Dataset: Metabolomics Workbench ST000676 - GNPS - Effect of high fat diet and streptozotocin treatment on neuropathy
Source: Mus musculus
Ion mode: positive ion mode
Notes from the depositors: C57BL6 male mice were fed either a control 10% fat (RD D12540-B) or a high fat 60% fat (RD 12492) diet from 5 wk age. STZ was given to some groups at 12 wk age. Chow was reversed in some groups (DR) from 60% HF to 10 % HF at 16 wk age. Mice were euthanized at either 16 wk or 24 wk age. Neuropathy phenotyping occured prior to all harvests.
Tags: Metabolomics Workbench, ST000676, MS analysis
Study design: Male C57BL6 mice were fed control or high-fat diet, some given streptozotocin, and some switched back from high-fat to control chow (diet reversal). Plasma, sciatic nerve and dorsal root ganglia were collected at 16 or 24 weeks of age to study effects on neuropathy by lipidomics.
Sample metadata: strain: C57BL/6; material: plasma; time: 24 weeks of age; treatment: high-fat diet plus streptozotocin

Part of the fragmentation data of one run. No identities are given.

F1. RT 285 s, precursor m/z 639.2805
335.178:10 336.181:11 453.122:9 454.126:11 509.184:19 510.188:26 565.248:14 566.250:38 621.311:13 622.313:100

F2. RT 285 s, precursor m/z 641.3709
337.182:2 455.128:4 456.130:4 510.188:3 511.191:12 512.195:17 567.254:6 568.257:18 623.317:7 624.320:100

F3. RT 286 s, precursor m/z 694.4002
74.098:10 184.072:1 407.258:1 509.182:1 565.255:1 579.535:25 621.308:4 677.505:1 694.401:100

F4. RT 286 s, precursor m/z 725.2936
102.128:1 622.314:2 623.317:5 624.317:11 643.291:100 684.231:4 684.259:1 725.291:53

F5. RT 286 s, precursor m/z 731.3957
111.058:7 111.091:46 621.301:2 621.319:2 626.331:2 643.286:3 643.310:1 713.486:14 731.392:100

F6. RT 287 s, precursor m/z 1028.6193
335.179:1 391.286:2 509.185:4 565.242:9 621.310:100 638.337:37 1028.605:16

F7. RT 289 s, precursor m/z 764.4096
143.153:15 144.110:4 144.156:4 306.279:4 509.184:8 565.248:11 579.533:8 621.309:100 663.320:18 704.302:7

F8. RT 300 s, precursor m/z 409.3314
71.087:7 149.022:100 150.026:53 167.033:16 168.038:7 279.170:7 280.165:10 335.263:6 392.287:65 409.331:69

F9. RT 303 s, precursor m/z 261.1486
98.974:100 99.979:33 140.003:24 141.003:26 158.995:23 159.036:15 160.002:35 160.035:19 201.064:20 220.048:18

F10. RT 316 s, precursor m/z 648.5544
337.257:9 343.263:3 355.263:66 373.272:96 391.283:100 509.338:3 613.529:3 631.522:12 631.558:2 648.558:57

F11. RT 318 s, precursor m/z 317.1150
59.064:2 88.115:3 98.976:5 211.002:3 240.087:6 256.966:44 317.119:100

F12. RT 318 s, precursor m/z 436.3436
149.024:48 167.034:9 261.038:7 261.175:8 279.163:12 377.118:22 391.285:56 395.094:7 419.308:20 436.347:100

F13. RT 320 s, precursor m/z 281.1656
93.032:2 121.026:2 122.031:5 123.034:3 149.023:56 150.026:79 151.028:100 206.087:8 207.091:16 281.167:25

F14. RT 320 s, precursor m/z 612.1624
207.031:12 223.063:27 281.053:97 297.083:59 299.063:8 355.069:95 371.098:9 595.137:17 595.158:9 612.161:100

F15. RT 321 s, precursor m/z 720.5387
184.071:9 335.239:5 427.282:5 445.291:6 463.303:11 558.513:13 616.168:12 621.349:14 703.550:11 720.546:100

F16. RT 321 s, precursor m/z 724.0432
146.982:2 500.472:2 518.488:3 540.474:77 541.477:22 582.090:3 664.468:100 665.468:38 724.045:10

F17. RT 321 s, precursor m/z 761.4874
184.071:12 219.174:95 526.291:5 632.332:30 688.397:40 702.577:9 703.523:5 703.569:53 744.464:22 761.485:100

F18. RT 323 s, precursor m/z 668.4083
159.078:9 215.143:5 231.077:6 253.123:7 309.185:4 539.258:15 595.313:97 623.363:5 651.377:100 668.409:33

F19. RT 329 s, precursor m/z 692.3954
184.074:38 185.076:19 186.078:18 301.142:17 302.146:11 413.264:38 414.270:53 632.154:2 689.564:2 692.406:100

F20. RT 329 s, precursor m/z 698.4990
119.086:6 385.292:2 521.139:3 533.341:1 594.173:3 638.163:23 653.437:16 653.491:1 656.162:3 698.495:100

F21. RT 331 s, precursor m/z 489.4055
59.062:11 165.089:4 301.136:2 317.085:2 317.117:3 364.354:3 429.379:4 431.369:5 454.365:2 489.401:100

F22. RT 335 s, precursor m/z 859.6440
59.063:2 301.146:1 413.266:100 451.381:1 452.392:1 469.368:17 752.505:1 777.516:3 801.591:2

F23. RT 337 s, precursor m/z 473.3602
59.062:6 413.256:2 413.287:4 414.263:2 417.152:3 417.171:2 438.393:2 456.405:2 471.855:2 473.359:100

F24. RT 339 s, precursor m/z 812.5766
184.073:6 337.272:2 339.285:3 601.517:12 619.530:2 626.525:3 753.491:1 754.538:21 794.591:2 812.577:100

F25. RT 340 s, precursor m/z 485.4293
59.062:28 282.181:5 450.433:2 468.405:5 468.451:2 485.426:100

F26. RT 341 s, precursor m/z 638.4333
88.113:19 223.052:2 279.112:2 335.181:4 453.125:5 509.185:15 565.248:11 621.311:72 636.402:2 638.433:100

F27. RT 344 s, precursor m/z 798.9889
149.019:24 167.030:8 184.076:72 279.157:32 391.285:100 391.306:23 392.287:10 496.320:54 496.367:9 780.564:43

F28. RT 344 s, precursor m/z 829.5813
184.072:10 185.078:1 219.173:1 645.480:1 646.478:2 756.553:10 757.559:1 770.477:4 827.534:2 829.573:100

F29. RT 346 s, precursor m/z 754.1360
184.072:100 185.079:4 554.484:3 571.475:2 703.584:5 726.547:3 726.593:3 727.587:6 736.613:4 752.112:3

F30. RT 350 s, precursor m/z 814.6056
184.073:11 631.470:2 755.465:2 756.554:100 814.600:27

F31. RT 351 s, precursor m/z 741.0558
184.073:32 542.495:12 595.457:5 599.504:4 666.480:25 682.455:6 703.572:62 719.462:10 725.555:100 741.046:18

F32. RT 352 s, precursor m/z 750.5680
184.072:18 703.571:9 704.573:1 748.184:1 750.563:100

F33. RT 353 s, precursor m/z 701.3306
120.086:4 184.074:100 415.303:15 684.495:19

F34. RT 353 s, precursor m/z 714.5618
184.073:29 502.499:1 542.491:17 573.487:19 666.481:35 703.575:100 704.587:2

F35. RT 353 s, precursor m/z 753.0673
184.073:61 542.484:15 666.484:42 703.577:100 704.588:11 705.575:13 725.531:24 725.564:93 743.482:23 753.057:29

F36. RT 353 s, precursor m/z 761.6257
184.073:22 703.575:100 761.624:24

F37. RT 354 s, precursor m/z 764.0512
184.073:76 185.075:10 703.575:100 704.578:72 705.584:91 706.541:14 725.560:49 733.549:12 734.043:23 764.052:81

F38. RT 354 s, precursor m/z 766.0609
184.074:27 542.493:11 645.481:12 666.483:21 703.573:89 707.458:6 725.557:100 726.563:18 727.561:6 766.060:23

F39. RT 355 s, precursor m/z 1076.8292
542.500:2 666.480:20 725.557:100 726.558:8 782.588:3 804.532:3 804.584:2 806.557:4 808.570:2 1076.838:73

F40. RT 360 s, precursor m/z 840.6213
184.073:12 657.488:2 781.476:2 782.569:100

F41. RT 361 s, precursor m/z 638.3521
213.161:1 223.048:3 271.205:2 279.113:3 297.130:1 335.175:4 453.123:5 509.184:22 565.246:19 621.308:100

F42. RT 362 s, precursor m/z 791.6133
184.073:61 185.075:5 369.348:27 370.354:24 404.389:9 405.392:9 650.513:5 732.464:3 732.555:7 733.555:100

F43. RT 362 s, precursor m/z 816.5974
184.073:32 611.505:7 633.484:89 729.588:6 757.479:100 758.560:51 804.552:11

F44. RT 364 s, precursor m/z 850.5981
184.074:11 651.540:1 732.562:1 806.572:20 847.902:1 850.594:100

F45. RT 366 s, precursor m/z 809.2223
86.097:2 125.000:5 184.073:100 185.076:41 186.077:23 187.080:2 805.998:2 806.996:5

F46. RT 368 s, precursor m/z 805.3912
184.073:100 782.569:3 787.605:3

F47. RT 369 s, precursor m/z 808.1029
86.097:3 125.000:9 166.063:2 184.073:100 185.075:33 186.077:7 496.341:1 497.341:1 804.998:4 805.997:4

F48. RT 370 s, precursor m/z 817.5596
184.073:20 623.503:2 628.540:2 645.482:15 759.570:5 769.477:18 806.571:100 807.574:10 808.576:4 809.581:3

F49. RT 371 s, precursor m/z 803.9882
184.073:51 185.076:5 599.504:2 621.486:19 745.478:20 758.571:7 782.568:84 783.573:100 784.570:35

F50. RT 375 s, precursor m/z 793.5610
184.072:100 185.076:11 604.536:3 621.487:9 624.508:17 745.472:9 780.545:4 782.569:71 783.575:5 785.583:3

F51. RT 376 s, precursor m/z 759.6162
86.098:5 125.000:12 184.073:100 184.857:7 184.962:5 185.075:42 496.339:4 497.344:6 576.507:3 757.153:23

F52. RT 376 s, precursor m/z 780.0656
146.982:2 184.073:50 185.077:7 575.508:5 597.490:16 721.477:23 758.566:65 759.574:100 760.573:44 780.059:2

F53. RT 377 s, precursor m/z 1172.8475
184.072:15 758.571:72 759.566:24 780.550:78 781.554:40 782.567:76 783.580:24 804.547:100 805.548:44 1172.832:45

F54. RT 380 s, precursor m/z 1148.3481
184.072:6 597.487:4 721.455:2 721.484:5 746.575:1 758.566:72 759.571:6 780.545:100 781.554:7 1148.340:22

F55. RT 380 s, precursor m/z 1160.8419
184.073:9 758.568:65 759.572:27 780.551:100 781.563:43 782.564:27 783.568:13 804.550:30 805.550:15 1160.845:67

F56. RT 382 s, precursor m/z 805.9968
184.073:100 185.076:4 623.500:13 746.482:3 747.492:21 780.549:6 781.550:4 784.582:83 785.585:94 786.589:27

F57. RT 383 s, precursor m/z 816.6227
184.072:16 758.569:100 806.563:2 807.569:1 808.585:6 809.590:1

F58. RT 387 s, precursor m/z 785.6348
86.098:4 124.999:10 184.072:100 184.856:3 184.960:6 185.074:39 496.340:3 497.340:5 602.521:3 783.085:23

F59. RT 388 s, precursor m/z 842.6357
184.073:10 659.500:2 783.491:3 784.586:100 842.630:31

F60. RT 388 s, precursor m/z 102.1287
58.068:2 60.047:100 60.083:19 61.066:2 74.096:1 84.083:3 102.128:98

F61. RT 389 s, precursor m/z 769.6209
184.072:1 327.289:1 328.293:1 579.535:17 580.537:100 628.530:2 752.552:10

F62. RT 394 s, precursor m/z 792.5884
184.073:20 651.533:4 734.569:43 790.062:1 792.589:100

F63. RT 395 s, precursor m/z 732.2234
125.000:2 184.073:100 185.076:11 714.601:3

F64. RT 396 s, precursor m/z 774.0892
125.000:4 184.073:100 185.076:17 734.565:4 734.591:3 758.567:2 771.120:2 772.584:3

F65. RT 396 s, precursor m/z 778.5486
184.072:3 579.532:32 609.529:2 637.516:72 734.572:2 734.594:1 768.574:1 772.568:1 772.604:1 778.544:100

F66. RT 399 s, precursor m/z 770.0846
125.000:3 184.073:100 185.076:16 186.077:1 756.562:2 757.550:2 760.584:65 761.590:95 762.591:50 767.145:2

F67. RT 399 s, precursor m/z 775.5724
184.073:50 385.275:82 386.276:100 390.275:56 391.280:38 634.527:54 760.588:58 768.592:48 772.578:27 773.587:25

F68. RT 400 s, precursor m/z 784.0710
184.073:100 578.521:6 599.502:4 600.504:18 724.497:23 725.498:6 760.589:4 761.589:5 782.569:10 784.066:12

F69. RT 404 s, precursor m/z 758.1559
124.999:2 184.073:100 185.076:6 739.617:1

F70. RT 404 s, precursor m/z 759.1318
86.096:2 125.000:4 184.072:100 185.076:14 186.078:1 565.552:1 740.619:4

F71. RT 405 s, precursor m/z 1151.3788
184.072:10 524.347:9 524.409:9 599.486:8 760.555:9 760.581:35 782.534:14 782.565:34 782.587:23 834.598:100

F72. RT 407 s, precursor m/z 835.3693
86.097:4 124.999:9 184.072:100 184.961:4 185.075:30 524.370:3 525.373:3 832.940:17

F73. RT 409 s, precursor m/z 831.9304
146.981:2 184.073:29 185.074:3 627.548:4 649.513:68 773.505:76 786.605:5 810.596:99 811.596:100 812.608:18

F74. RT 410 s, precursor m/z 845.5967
184.072:9 185.074:1 786.601:13 787.602:100

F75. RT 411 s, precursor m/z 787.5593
86.097:4 125.000:10 184.072:100 184.856:4 184.961:6 185.075:38 524.368:4 525.373:6 604.539:3 785.091:23

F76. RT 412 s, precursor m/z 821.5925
184.073:27 649.516:13 652.528:4 773.508:12 787.590:3 810.598:100 811.606:7 812.620:4 813.606:3 813.635:3

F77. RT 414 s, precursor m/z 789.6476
124.999:3 184.073:100 185.076:54 186.077:41 187.080:6 787.089:11

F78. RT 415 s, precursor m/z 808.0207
146.981:2 184.073:43 185.076:4 603.536:5 625.514:22 749.509:31 786.599:95 787.602:100 788.606:28

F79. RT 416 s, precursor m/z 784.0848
124.999:3 184.073:100 185.076:6 759.588:2 775.573:2 780.543:3 780.590:2 781.141:2 781.565:3 784.076:4

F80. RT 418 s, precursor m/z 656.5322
281.015:12 309.045:30 311.253:23 335.257:16 337.275:46 359.252:9 591.379:32 621.495:13 639.491:27 656.523:100

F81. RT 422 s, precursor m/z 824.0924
184.073:54 185.077:2 629.544:2 651.532:9 652.537:8 775.526:13 776.531:9 812.618:100 813.619:91 814.632:2

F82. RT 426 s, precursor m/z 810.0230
184.073:100 604.548:4 626.506:5 750.506:8 760.638:4 775.528:6 781.636:4 784.582:33 785.588:22 790.614:3

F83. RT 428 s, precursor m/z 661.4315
301.141:1 381.121:1 429.384:1 437.179:2 493.254:8 549.307:16 605.373:25 661.437:100

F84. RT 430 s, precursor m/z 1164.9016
759.641:16 781.612:28 781.644:10 782.619:22 783.632:11 784.588:37 785.580:15 786.593:8 807.640:7 1164.904:100

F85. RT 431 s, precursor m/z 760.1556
86.097:1 125.000:3 184.073:100 185.076:7 741.625:2 742.630:3 758.218:1

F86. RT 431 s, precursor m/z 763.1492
86.097:2 124.999:4 184.073:100 185.076:9 760.167:2 761.170:2

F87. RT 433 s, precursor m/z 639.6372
88.113:30 264.268:8 282.276:2 534.522:14 534.560:2 552.544:7 566.247:1 622.313:10 622.397:2 639.639:100

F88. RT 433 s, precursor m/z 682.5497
187.146:3 287.232:3 337.242:3 337.273:29 361.277:17 385.277:6 647.498:10 647.529:6 665.517:22 682.543:100

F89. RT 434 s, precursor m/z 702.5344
266.287:1 311.259:5 313.274:8 339.289:27 364.261:12 390.276:4 392.295:3 462.297:2 561.529:11 702.544:100

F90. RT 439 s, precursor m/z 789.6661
125.000:7 184.072:100 185.075:43 525.372:4 787.101:18

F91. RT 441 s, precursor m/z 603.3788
88.111:64 213.069:40 223.056:61 279.119:57 335.186:25 369.351:39 370.346:13 421.384:97 585.589:33 603.381:100

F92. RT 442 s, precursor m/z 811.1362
125.000:2 184.073:100 628.539:2 751.520:2 752.523:3 785.645:2 788.611:3 793.654:6 807.636:3 809.075:3

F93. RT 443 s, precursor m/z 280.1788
93.034:1 121.029:4 122.032:4 149.023:100 150.027:100 205.086:5 206.089:16

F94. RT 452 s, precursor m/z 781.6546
184.072:39 185.077:7 418.337:3 598.490:11 598.549:5 639.569:6 640.573:100 722.485:14 722.540:6 779.129:3

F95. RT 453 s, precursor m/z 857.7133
184.072:12 673.514:1 674.524:5 792.574:1 797.466:1 797.622:1 798.508:8 799.664:100 821.647:1 857.705:26

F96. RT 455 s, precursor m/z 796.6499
184.072:9 369.336:7 591.571:13 613.560:17 655.563:96 737.546:100 779.609:7

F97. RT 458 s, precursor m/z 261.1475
98.976:90 99.979:50 118.973:17 140.962:9 158.993:75 160.004:100 261.149:51

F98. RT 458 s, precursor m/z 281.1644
121.027:5 122.033:4 123.035:2 149.023:67 150.026:88 151.027:100 205.082:5 206.089:10 207.090:20 281.165:31

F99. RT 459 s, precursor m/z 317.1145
102.091:5 102.096:4 256.964:16 282.251:6 317.117:100

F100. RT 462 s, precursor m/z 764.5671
102.127:4 551.304:2 551.336:7 579.533:38 607.380:3 607.408:3 623.577:3 663.420:4 663.451:17 764.574:100

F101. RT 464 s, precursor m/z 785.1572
184.074:61 185.071:3 185.083:5 219.168:7 623.652:12 641.582:43 642.608:44 643.590:100 644.581:50 760.557:7

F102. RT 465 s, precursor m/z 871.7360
184.073:13 813.683:100 871.734:24

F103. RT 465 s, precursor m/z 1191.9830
184.071:7 626.574:3 750.600:3 787.665:100 788.666:8 809.654:49 810.672:4 814.670:3 815.657:3 1191.969:41

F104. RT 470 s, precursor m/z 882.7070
184.073:8 781.602:2 819.537:1 822.540:1 822.622:2 823.549:1 823.580:1 824.546:2 824.652:100 882.697:38

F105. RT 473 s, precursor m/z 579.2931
301.141:100 579.295:19

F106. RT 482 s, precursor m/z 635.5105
59.062:9 265.273:2 428.369:10 487.402:4 487.426:6 488.423:13 503.392:3 546.483:3 618.452:2 635.506:100

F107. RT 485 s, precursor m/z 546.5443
89.061:4 133.088:3 151.096:33 333.298:4 347.319:4 403.230:2 428.362:4 529.371:7 529.525:3 546.544:100

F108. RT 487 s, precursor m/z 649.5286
59.063:47 221.103:27 302.299:16 487.407:20 562.428:42 631.580:11 631.596:41 631.619:100 643.516:15 643.539:38

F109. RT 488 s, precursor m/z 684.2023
207.032:2 221.081:4 267.001:2 281.052:2 295.099:1 341.019:12 355.069:8 400.983:2 429.088:21 684.203:100

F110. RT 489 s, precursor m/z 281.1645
121.026:4 122.031:5 123.034:4 149.023:63 150.026:84 151.028:100 205.086:4 206.089:6 207.092:15 281.167:21

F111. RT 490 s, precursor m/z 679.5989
59.062:100 370.349:8 581.523:7 581.540:10 602.588:11 603.541:12 603.603:7 619.165:16 621.595:5 662.500:11

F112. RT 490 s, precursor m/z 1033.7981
413.264:21 414.257:1 642.577:15 643.304:1 643.523:100 837.661:2 837.699:1 973.602:1 1003.612:1 1033.808:72

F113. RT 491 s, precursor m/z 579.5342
301.141:100 337.277:1 579.531:12

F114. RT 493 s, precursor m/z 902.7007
184.073:13 815.699:91 820.652:2 837.678:1 843.601:2 844.681:18 902.692:100

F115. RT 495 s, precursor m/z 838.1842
614.624:3 654.614:55 655.614:26 778.608:100 779.610:54 838.182:32

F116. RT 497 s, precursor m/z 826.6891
184.072:26 527.374:3 548.503:7 601.521:4 654.619:10 766.610:3 767.592:6 778.605:20 809.619:6 815.702:100

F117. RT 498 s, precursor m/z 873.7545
184.072:14 595.451:2 595.480:2 645.629:2 786.601:31 813.516:2 813.551:6 814.611:3 815.702:100 838.720:2

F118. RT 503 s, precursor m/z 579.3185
301.141:100
